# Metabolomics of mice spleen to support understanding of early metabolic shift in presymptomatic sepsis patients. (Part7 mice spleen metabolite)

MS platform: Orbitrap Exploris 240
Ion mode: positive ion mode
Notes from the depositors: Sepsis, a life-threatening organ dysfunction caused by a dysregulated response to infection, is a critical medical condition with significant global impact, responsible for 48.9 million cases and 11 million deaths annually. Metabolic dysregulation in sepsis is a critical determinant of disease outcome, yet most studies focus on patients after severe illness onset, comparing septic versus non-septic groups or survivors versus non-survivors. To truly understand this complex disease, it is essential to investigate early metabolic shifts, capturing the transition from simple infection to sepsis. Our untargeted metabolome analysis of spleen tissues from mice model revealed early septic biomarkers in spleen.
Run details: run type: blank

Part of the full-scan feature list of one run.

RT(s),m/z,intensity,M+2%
493,399.235,8.8e4,-
494,217.162,1.9e5,-
494,129.052,1.1e5,-
494,103.075,9.4e4,-
494,125.096,9.3e4,-
494,246.863,8.2e4,-
495,129.127,3.5e5,-
495,113.096,1.3e5,-
495,413.266,1.2e5,-
495,197.117,9.4e4,-
495,99.080,9.3e4,-
495,150.112,6.6e4,-
496,343.209,2.8e5,-
496,342.170,2.5e5,-
496,244.264,1.7e5,-
496,296.220,1.5e5,-
496,322.952,1.3e5,-
496,87.085,9.3e4,-
497,224.063,2.8e5,-
497,337.075,2.7e5,-
497,454.867,2.0e5,-
497,121.101,1.5e5,-
497,364.834,1.0e5,-
497,548.504,9.7e4,-
497,425.270,4.0e5,-
497,428.891,2.7e5,-
497,299.062,2.6e5,-
497,243.195,2.1e5,-
497,877.535,1.7e5,-
497,287.149,8.6e4,-
498,612.374,3.3e5,-
498,290.209,2.2e5,-
498,315.289,1.1e5,-
498,282.883,9.6e4,-
499,337.271,3.8e5,-
499,711.440,3.6e5,-
499,733.453,1.2e5,-
499,372.893,9.6e4,-
499,281.211,9.4e4,-
499,427.267,8.9e4,-
499,167.143,3.6e5,-
499,123.092,1.1e5,-
499,134.959,8.3e4,-
500,267.157,2.5e5,-
500,279.195,2.2e5,-
500,149.132,2.1e5,-
500,129.055,9.6e4,-
501,135.117,3.6e5,-
501,153.127,3.2e5,-
501,97.065,1.5e5,-
501,244.227,1.2e5,-
501,128.107,1.1e5,-
501,285.206,8.6e4,-
501,315.157,2.4e5,-
502,272.259,3.6e5,-
502,964.582,3.1e5,-
502,237.185,3.0e5,-
502,307.248,2.8e5,-
502,277.180,2.7e5,-
502,460.781,2.1e5,-
502,438.769,1.9e5,-
503,119.034,4.1e5,-
503,392.243,3.0e5,-
503,157.086,2.3e5,-
503,416.756,2.0e5,-
503,394.743,1.8e5,-
503,215.093,1.2e5,-
503,175.090,9.5e4,-
503,89.071,9.0e4,-
503,699.267,8.3e4,-
503,269.173,2.7e5,-
503,512.795,1.3e5,-
503,381.244,1.2e5,-
503,255.158,9.5e4,-
503,119.086,7.2e4,-
504,358.222,1.6e5,-
504,725.521,1.0e5,-
504,281.174,1.0e5,-
504,503.822,8.5e4,-
504,661.312,8.2e4,-
504,289.179,7.9e4,-
504,109.065,7.7e4,-
505,367.257,4.0e5,-
505,654.259,1.1e5,-
505,127.112,8.8e4,-
505,662.541,7.4e4,-
505,298.200,2.1e5,-
505,285.298,9.0e4,-
505,282.204,8.3e4,-
506,330.227,3.5e5,-
506,86.060,2.5e5,-
506,296.222,2.0e5,-
506,216.196,1.7e5,-
506,190.077,1.1e5,-
507,256.191,4.1e5,-
507,165.091,2.2e5,-
507,104.071,1.1e5,-
507,121.065,1.1e5,-
507,211.206,1.1e5,-
507,89.085,7.7e4,-
507,682.489,6.9e4,-
507,387.215,6.9e4,-
507,265.180,2.2e5,-
507,315.157,1.6e5,-
507,275.258,8.2e4,-
509,289.194,2.7e5,-
509,307.248,2.3e5,-
509,347.162,1.6e5,-
509,520.333,8.6e4,-
509,111.080,7.0e4,-
509,165.055,3.9e5,-
509,253.143,3.2e5,-
509,197.081,2.4e5,-
509,235.133,9.7e4,-
509,283.226,8.7e4,-
509,193.143,7.1e4,-
509,297.279,6.6e4,-
510,499.314,7.5e4,-
510,186.185,3.3e5,-
510,240.232,3.1e5,-
510,703.508,1.6e5,-
510,293.174,1.4e5,-
510,279.195,1.3e5,-
510,137.096,8.7e4,-
510,376.342,6.9e4,-
510,654.332,6.6e4,-
511,163.075,1.0e5,-
512,320.243,4.1e5,-
512,315.135,3.5e5,-
512,175.112,1.2e5,-
512,215.164,1.1e5,-
512,103.075,1.0e5,-
512,285.206,8.4e4,-
512,197.117,8.1e4,-
512,252.194,1.9e5,-
512,367.245,1.7e5,-
512,313.237,1.5e5,-
512,327.253,1.3e5,-
512,366.865,1.2e5,-
512,399.272,9.6e4,-
512,142.159,9.4e4,-
512,309.241,8.1e4,-
512,478.322,8.1e4,-
513,594.396,1.5e5,-
513,335.220,1.4e5,-
513,273.206,1.2e5,-
514,382.295,1.5e5,-
514,281.173,9.4e4,-
514,241.180,6.6e4,-
514,295.226,1.2e5,-
514,339.216,1.2e5,-
514,139.112,9.1e4,-
514,347.126,6.8e4,-
515,241.216,1.8e5,-
515,537.330,1.1e5,-
515,603.370,1.0e5,-
515,265.180,6.8e4,-
515,387.215,6.4e4,-
516,258.215,6.9e4,-
516,313.330,6.7e4,-
516,87.084,2.1e5,-
516,263.200,6.6e4,-
516,139.075,6.1e4,-
516,517.778,5.9e4,-
517,472.781,6.2e4,-
518,213.185,1.6e5,-
518,279.195,1.1e5,-
518,88.022,5.9e4,-
518,225.132,1.0e5,-
518,298.208,1.0e5,-
518,89.085,7.4e4,-
518,98.079,7.2e4,-
518,587.366,7.2e4,-
518,424.363,6.8e4,-
519,247.167,1.8e5,-
519,332.331,1.2e5,-
519,399.235,9.6e4,-
519,246.862,7.7e4,-
519,481.818,7.0e4,-
520,101.060,3.2e5,-
520,255.123,1.7e5,-
520,337.246,1.4e5,-
520,233.190,1.3e5,-
520,469.296,8.6e4,-
520,316.321,1.9e5,-
520,323.222,1.5e5,-
520,276.217,8.6e4,-
520,579.361,8.5e4,-
520,287.269,6.7e4,-
520,446.801,6.3e4,-
520,468.389,6.2e4,-
521,226.141,1.5e5,-
521,288.922,1.2e5,-
521,187.133,9.2e4,-
521,282.204,7.6e4,-
522,315.253,3.9e5,-
522,444.807,1.2e5,-
522,244.227,9.4e4,-
522,404.277,9.1e4,-
522,200.128,7.6e4,-
